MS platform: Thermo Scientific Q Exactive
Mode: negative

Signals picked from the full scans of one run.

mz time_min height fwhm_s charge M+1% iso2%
183.994 12.52 1.4e5 7 - - -
222.945 12.52 1.3e5 11 - - -
108.029 12.52 1.1e5 11 - - -
214.072 12.52 1.0e5 24 - - -
134.036 12.52 9.7e4 31 - - -
150.056 12.52 8.4e4 10 - - -
158.082 12.52 7.2e4 75 - - -
92.041 12.52 7.1e4 6 - - -
106.013 12.52 6.8e4 10 - - -
136.001 12.52 6.5e4 10 - - -
267.000 12.52 5.4e4 23 - - -
78.919 12.52 5.2e4 62 - - -
168.070 12.52 5.1e4 14 - - -
353.149 12.52 5.0e4 18 - - -
232.013 12.52 4.8e4 38 - - -
148.040 12.52 4.8e4 20 - - -
154.002 12.52 4.7e4 7 - - -
89.992 12.52 4.6e4 8 - - -
188.023 12.52 4.6e4 10 - - -
220.147 12.52 4.4e4 8 - - -
152.046 12.54 2.0e5 22 - - -
174.037 12.54 1.2e5 32 - - -
114.056 12.54 9.0e4 6 - - -
305.023 12.54 7.0e4 35 - - -
400.155 12.54 6.8e4 7 - - -
265.075 12.54 6.3e4 42 - - -
226.083 12.54 4.6e4 35 - - -
433.159 12.54 4.3e4 10 - - -
261.083 12.54 4.1e4 10 - - -
212.068 12.56 3.1e5 25 - - -
262.123 12.56 1.2e5 10 - - -
168.041 12.56 9.8e4 23 - - -
137.027 12.56 9.2e4 26 - - -
221.154 12.56 8.9e4 14 - - -
137.024 12.56 7.2e4 145 - - -
256.236 12.56 6.7e4 53 - - -
134.866 12.56 5.4e4 21 - - -
139.043 12.56 4.5e4 20 - - -
159.085 12.56 4.2e4 121 - - -
196.025 12.56 4.1e4 7 - - -
225.015 12.56 4.1e4 6 - - -
182.057 12.56 4.1e4 13 - - -
393.141 12.59 1.4e5 38 - - -
378.911 12.59 9.9e4 11 - - -
322.144 12.59 9.3e4 13 - - -
116.035 12.59 5.0e4 21 - - -
262.069 12.59 4.8e4 25 - - -
166.026 12.59 4.6e4 27 - - -
246.065 12.59 4.2e4 17 - - -
117.075 12.61 2.5e5 35 - - -
221.159 12.61 1.3e5 16 - - -
298.099 12.61 8.9e4 11 - - -
165.050 12.61 6.7e4 45 - - -
331.097 12.61 5.4e4 9 - - -
122.024 12.61 4.3e4 18 - - -
244.113 12.63 3.8e5 23 - - -
197.040 12.63 1.5e5 19 - - -
289.050 12.63 1.2e5 14 - - -
248.198 12.63 8.8e4 13 - - -
74.015 12.63 7.9e4 25 - - -
207.058 12.63 7.0e4 20 - - -
105.072 12.63 6.6e4 9 - - -
379.383 12.63 6.3e4 7 - - -
196.073 12.63 5.2e4 157 - - -
130.135 12.63 4.1e4 28 - - -
247.948 12.66 1.2e5 21 - - -
134.865 12.66 8.4e4 24 - - -
346.116 12.66 5.9e4 11 - - -
392.140 12.66 5.5e4 11 - - -
157.123 12.68 3.5e5 176 - - -
245.043 12.68 1.5e5 9 - - -
285.001 12.68 1.3e5 14 - - -
377.130 12.68 5.8e4 10 - - -
236.045 12.68 5.7e4 17 - - -
118.969 12.68 5.3e4 45 - - -
234.048 12.70 1.9e5 19 - - -
181.009 12.70 4.8e4 10 - - -
116.972 12.73 1.7e5 48 - - -
326.049 12.73 4.8e4 15 - - -
173.082 12.73 4.1e4 14 - - -
246.056 12.75 1.3e5 19 - - -
219.037 12.75 9.2e4 17 - - -
261.067 12.80 3.0e5 20 - - -
102.056 12.80 5.5e4 25 - - -
135.045 12.83 2.0e5 155 - - -
140.964 12.83 7.4e4 19 - - -
233.053 12.83 4.7e4 20 - - -
116.112 12.83 4.7e4 28 - - -
116.035 12.83 4.4e4 10 - - -
119.947 12.87 8.3e4 42 - - -
141.071 12.92 7.7e4 29 - - -
183.069 12.97 2.3e5 31 - - -
162.960 13.00 4.2e4 35 - - -
381.107 13.05 4.8e4 10 - - -
359.125 13.07 3.0e5 12 1 20 -
197.054 13.07 1.3e5 9 - - -
200.029 13.07 9.1e4 7 - - -
97.041 13.07 9.0e4 9 - - -
301.135 13.07 8.5e4 7 - - -
173.957 13.09 6.0e4 42 - - -
116.035 13.09 4.0e4 19 - - -
140.963 13.12 9.1e4 42 - - -
174.954 13.12 4.4e4 65 - - -
145.014 13.17 2.5e5 13 - - -
181.009 13.17 1.5e5 37 - - -
357.109 13.19 1.8e5 10 1 15 -
159.066 13.19 4.5e4 100 - - -
236.992 13.19 4.4e4 45 - - -
99.006 13.22 3.2e5 80 - - -
132.982 13.24 2.0e5 74 - - -
223.020 13.24 1.8e5 62 - - -
204.970 13.24 1.4e5 32 - - -
115.004 13.24 1.3e5 9 - - -
90.971 13.24 9.6e4 40 - - -
143.021 13.24 6.1e4 85 - - -
338.999 13.24 5.7e4 22 - - -
365.031 13.24 4.9e4 15 - - -
322.967 13.24 4.8e4 24 - - -
96.009 13.24 4.0e4 85 - - -
203.023 13.27 2.0e5 75 1 8 -
299.006 13.27 1.7e5 24 1 9 -
143.991 13.27 1.6e5 35 - - -
256.995 13.27 1.6e5 24 - - -
246.981 13.27 1.2e5 35 - - -
283.028 13.27 1.1e5 24 - - -
141.070 13.27 9.6e4 35 - - -
202.029 13.27 9.3e4 66 - - -
381.009 13.27 7.4e4 24 - - -
270.942 13.27 5.1e4 32 - - -
286.974 13.27 4.6e4 32 - - -
101.981 13.27 4.3e4 35 - - -
234.976 13.32 9.3e4 75 - - -
313.931 13.34 1.3e5 58 - - -
140.963 13.34 9.2e4 13 - - -
145.050 13.37 2.7e5 23 - - -
208.934 13.37 1.3e5 73 - - -
358.043 13.37 7.2e4 26 - - -
298.022 13.37 6.2e4 26 - - -
342.065 13.37 4.8e4 27 - - -
127.001 13.37 4.4e4 80 - - -
176.009 13.39 1.4e5 26 - - -
88.040 13.39 1.2e5 10 - - -
282.057 13.39 1.0e5 27 - - -
222.036 13.39 1.0e5 27 - - -
202.033 13.39 6.6e4 27 - - -
220.996 13.39 6.4e4 72 - - -
417.080 13.39 6.2e4 23 - - -
167.997 13.39 4.1e4 23 - - -
363.076 13.39 4.0e4 23 - - -
118.010 13.41 4.2e5 9 - - -
77.015 13.41 2.1e5 22 - - -
145.062 13.41 5.8e4 22 - - -
476.117 13.41 5.3e4 19 - - -
178.006 13.41 4.6e4 26 - - -
134.047 13.44 1.8e5 149 - - -
281.073 13.44 1.3e5 23 - - -
158.043 13.44 1.1e5 29 - - -
276.040 13.46 1.9e5 24 - - -
341.094 13.46 1.2e5 22 - - -
171.066 13.46 9.0e4 43 - - -
394.114 13.46 8.7e4 16 - - -
369.993 13.46 7.2e4 23 - - -
302.119 13.46 5.5e4 17 - - -
275.065 13.46 5.3e4 14 - - -
422.113 13.46 4.8e4 17 - - -
286.042 13.46 4.7e4 20 - - -
103.957 13.46 4.6e4 76 - - -
535.154 13.46 4.2e4 17 - - -
216.019 13.49 1.7e5 23 - - -
400.131 13.49 1.3e5 17 - - -
303.131 13.49 1.3e5 20 - - -
98.025 13.49 1.2e5 146 - - -
398.123 13.49 1.1e5 27 - - -
174.008 13.49 1.0e5 26 - - -
335.077 13.49 9.7e4 20 - - -
319.099 13.49 8.1e4 20 - - -
214.833 13.49 6.8e4 20 - - -
317.129 13.49 5.8e4 17 - - -
446.119 13.49 5.6e4 13 - - -
425.123 13.49 4.7e4 29 - - -
293.028 13.49 4.7e4 27 - - -
541.171 13.49 4.0e4 11 - - -
127.897 13.51 3.1e5 44 - - -
305.079 13.51 2.6e5 14 1 12 -
385.131 13.51 1.9e5 13 - - -
147.946 13.51 1.9e5 84 - - -
350.122 13.51 1.3e5 13 - - -
162.068 13.51 1.3e5 10 - - -
246.041 13.51 1.3e5 19 - - -
338.004 13.51 1.3e5 14 - - -
285.120 13.51 1.2e5 10 - - -
376.110 13.51 1.0e5 19 - - -
217.836 13.51 9.8e4 51 - - -
237.109 13.51 9.4e4 16 - - -
260.062 13.51 9.1e4 27 - - -
221.030 13.51 7.9e4 29 - - -
316.052 13.51 7.0e4 21 - - -
256.086 13.51 6.1e4 26 - - -
427.164 13.51 6.0e4 7 - - -
441.193 13.51 5.7e4 11 - - -
